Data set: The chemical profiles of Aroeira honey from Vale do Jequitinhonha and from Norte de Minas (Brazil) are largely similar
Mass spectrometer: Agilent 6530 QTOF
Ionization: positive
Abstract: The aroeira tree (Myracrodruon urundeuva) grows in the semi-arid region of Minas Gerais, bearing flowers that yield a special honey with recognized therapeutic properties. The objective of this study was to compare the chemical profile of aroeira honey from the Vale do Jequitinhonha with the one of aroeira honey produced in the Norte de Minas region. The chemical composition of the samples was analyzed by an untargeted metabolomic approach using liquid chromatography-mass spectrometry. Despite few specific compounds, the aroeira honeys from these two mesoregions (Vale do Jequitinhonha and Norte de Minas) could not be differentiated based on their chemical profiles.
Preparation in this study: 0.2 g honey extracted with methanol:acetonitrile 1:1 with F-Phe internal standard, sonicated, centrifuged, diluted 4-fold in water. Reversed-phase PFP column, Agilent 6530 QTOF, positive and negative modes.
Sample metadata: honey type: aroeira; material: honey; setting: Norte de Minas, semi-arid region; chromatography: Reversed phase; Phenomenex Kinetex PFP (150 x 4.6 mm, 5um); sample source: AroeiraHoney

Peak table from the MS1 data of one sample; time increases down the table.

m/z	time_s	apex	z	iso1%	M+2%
157.010	352	1.0e3	-	-	-
121.029	352	2.7e3	-	-	-
122.097	353	3.0e3	-	-	-
315.154	353	1.3e3	1	32	-
179.070	353	1.2e3	-	-	-
138.055	353	1.0e3	-	-	-
419.315	353	1.0e3	-	-	-
255.270	353	1.0e3	-	-	-
245.079	353	1.0e3	-	-	-
322.129	354	2.4e3	1	24	-
214.144	354	2.2e3	-	-	-
244.940	354	1.6e3	-	-	-
105.034	354	1.1e3	-	-	-
140.986	354	1.1e3	-	-	-
126.968	354	1.0e3	-	-	-
253.126	354	1.9e3	-	-	-
252.170	354	1.6e3	-	-	-
166.956	354	1.1e3	-	-	-
229.155	355	1.9e3	-	-	-
399.138	355	1.2e3	-	-	-
543.182	355	1.7e3	1	47	-
265.024	356	2.0e3	-	-	-
111.045	356	1.5e3	-	-	-
177.102	356	1.3e3	-	-	-
157.007	356	1.2e3	-	-	-
413.220	356	1.4e3	-	-	-
130.065	356	1.0e3	-	-	-
383.145	357	3.7e3	-	-	-
160.076	357	3.2e3	-	-	-
365.105	357	1.1e3	-	-	-
194.118	357	2.5e3	-	-	-
351.122	357	1.1e3	-	-	-
147.045	358	1.3e3	-	-	-
123.044	358	2.8e3	-	-	-
126.055	358	1.2e3	-	-	-
149.061	358	1.2e3	-	-	-
161.061	359	1.8e3	-	-	-
279.159	359	1.6e3	-	-	-
109.102	359	1.1e3	-	-	-
176.092	359	1.8e3	-	-	-
297.240	359	1.4e3	-	-	-
329.169	360	1.0e3	-	-	-
150.054	360	1.4e3	-	-	-
315.157	360	1.2e3	-	-	-
353.303	361	1.3e3	-	-	-
234.156	361	2.0e3	-	-	-
392.287	362	1.1e3	-	-	-
174.103	362	1.1e3	-	-	-
141.003	362	1.0e3	-	-	-
122.056	362	1.0e3	-	-	-
190.144	362	2.1e3	-	-	-
329.173	362	1.1e3	-	-	-
149.064	363	9.9e2	-	-	-
152.981	364	1.8e3	-	-	-
441.298	364	9.9e2	-	-	-
236.151	365	1.1e3	-	-	-
252.168	365	1.1e3	-	-	-
159.068	366	1.2e3	-	-	-
158.059	366	9.8e2	-	-	-
493.182	366	9.7e2	-	-	-
234.159	366	1.6e3	-	-	-
130.123	366	1.1e3	-	-	-
511.191	367	1.8e3	-	-	-
308.113	367	1.0e3	-	-	-
253.127	367	1.0e3	-	-	-
136.062	369	1.3e3	-	-	-
194.118	371	3.4e3	-	-	-
180.102	371	1.4e3	-	-	-
150.076	371	1.0e3	-	-	-
124.040	371	1.7e3	-	-	-
347.123	371	1.2e3	-	-	-
122.097	372	3.8e3	-	-	-
365.134	372	2.4e3	1	27	-
122.968	372	2.3e3	-	-	-
109.945	372	2.0e3	-	-	-
490.192	372	1.9e3	-	-	-
150.027	372	4.5e3	1	17	-
141.959	372	1.5e3	-	-	-
255.269	372	1.5e3	-	-	-
104.009	372	1.0e3	-	-	-
412.218	373	3.9e3	-	-	-
121.030	373	2.8e3	-	-	-
173.072	373	2.3e3	-	-	-
105.035	373	1.1e3	-	-	-
315.156	373	1.7e3	-	-	-
441.801	373	1.4e3	-	-	-
234.156	373	1.4e3	-	-	-
297.240	374	1.7e3	-	-	-
107.050	374	1.3e3	-	-	-
329.173	374	1.6e3	-	-	-
279.160	375	1.6e3	-	-	-
274.107	375	1.5e3	-	-	-
303.143	375	1.1e3	-	-	-
351.121	375	3.3e3	-	-	-
246.113	375	2.9e3	1	24	-
120.081	375	2.2e3	-	-	-
135.044	375	1.7e3	-	-	-
174.092	375	1.3e3	-	-	-
943.994	375	1.1e3	-	-	-
110.071	376	1.7e3	-	-	-
244.097	376	1.0e3	-	-	-
282.133	376	1.7e3	-	-	-
220.097	376	1.4e3	-	-	-
136.075	376	1.3e3	-	-	-
328.191	376	1.2e3	-	-	-
114.948	376	1.2e3	-	-	-
329.144	377	3.6e3	-	-	-
166.087	377	1.5e3	-	-	-
232.097	377	1.4e3	-	-	-
353.302	377	1.2e3	-	-	-
131.070	378	1.9e3	-	-	-
153.042	378	1.7e3	-	-	-
143.072	378	1.4e3	-	-	-
265.022	378	1.4e3	-	-	-
149.059	378	1.4e3	-	-	-
142.065	378	1.3e3	-	-	-
127.074	378	1.2e3	-	-	-
216.124	378	1.1e3	-	-	-
132.081	378	4.0e3	1	15	-
393.298	378	1.6e3	-	-	-
414.269	378	1.6e3	-	-	-
324.145	378	1.0e3	-	-	-
115.054	378	1.0e3	-	-	-
276.146	379	1.1e3	-	-	-
126.949	379	1.3e3	-	-	-
207.031	379	1.1e3	-	-	-
276.143	379	1.1e3	-	-	-
501.158	379	1.0e3	-	-	-
140.986	379	9.6e2	-	-	-
339.158	380	1.2e3	-	-	-
175.921	380	1.1e3	-	-	-
170.995	381	1.2e3	-	-	-
122.097	382	3.7e3	-	-	-
140.960	382	1.3e3	-	-	-
109.943	382	9.8e2	-	-	-
196.132	382	1.5e3	-	-	-
329.170	382	1.2e3	-	-	-
196.130	383	1.4e3	-	-	-
116.932	383	1.4e3	-	-	-
409.197	383	1.4e3	1	44	-
157.012	385	9.9e2	-	-	-
244.943	386	1.6e3	-	-	-
232.134	386	2.9e3	-	-	-
240.126	386	1.2e3	-	-	-
114.091	387	1.8e3	-	-	-
114.128	387	1.7e3	-	-	-
154.975	387	1.1e3	-	-	-
193.929	387	1.1e3	-	-	-
134.941	387	1.1e3	-	-	-
131.118	387	1.2e3	-	-	-
232.095	387	1.2e3	-	-	-
158.996	387	1.0e3	-	-	-
216.122	387	9.8e2	-	-	-
114.093	388	1.9e3	-	-	-
100.958	388	1.6e3	-	-	-
126.968	388	1.4e3	-	-	-
160.133	388	9.7e2	-	-	-
136.077	388	1.7e3	-	-	-
297.241	388	1.4e3	-	-	-
138.964	389	1.4e3	-	-	-
353.123	389	1.1e3	-	-	-
166.961	389	1.4e3	-	-	-
319.128	389	1.3e3	-	-	-
302.146	390	2.7e3	-	-	-
315.156	390	1.2e3	-	-	-
311.073	390	1.1e3	-	-	-
116.932	390	1.0e3	-	-	-
146.062	390	1.3e3	-	-	-
145.050	390	1.1e3	-	-	-
149.057	391	1.8e3	-	-	-
652.246	391	1.8e3	-	-	-
412.218	391	1.7e3	-	-	-
134.892	391	1.2e3	-	-	-
353.307	391	1.1e3	-	-	-
179.090	391	1.7e3	-	-	-
150.091	391	1.4e3	-	-	-
122.967	391	1.2e3	-	-	-
127.039	392	2.5e3	-	-	-
402.063	392	2.4e3	1	27	-
133.084	392	1.6e3	-	-	-
293.174	392	9.9e2	-	-	-
208.097	392	4.0e3	-	-	-
246.113	392	3.9e3	-	-	-
218.080	392	1.3e3	-	-	-
546.152	392	1.2e3	-	-	-
388.079	392	1.1e3	-	-	-
174.092	392	1.1e3	-	-	-
228.103	392	1.1e3	-	-	-
382.061	393	1.5e3	-	-	-
353.301	393	1.2e3	-	-	-
250.109	393	1.2e3	-	-	-
412.091	393	1.9e3	-	-	-
244.098	393	1.5e3	-	-	-
715.201	393	1.4e3	-	-	-
260.078	393	1.0e3	-	-	-
202.086	393	9.6e2	-	-	-
418.035	394	2.5e3	-	-	-
709.189	394	1.8e3	-	-	-
404.057	394	1.0e3	-	-	-
699.232	394	2.2e3	-	-	-
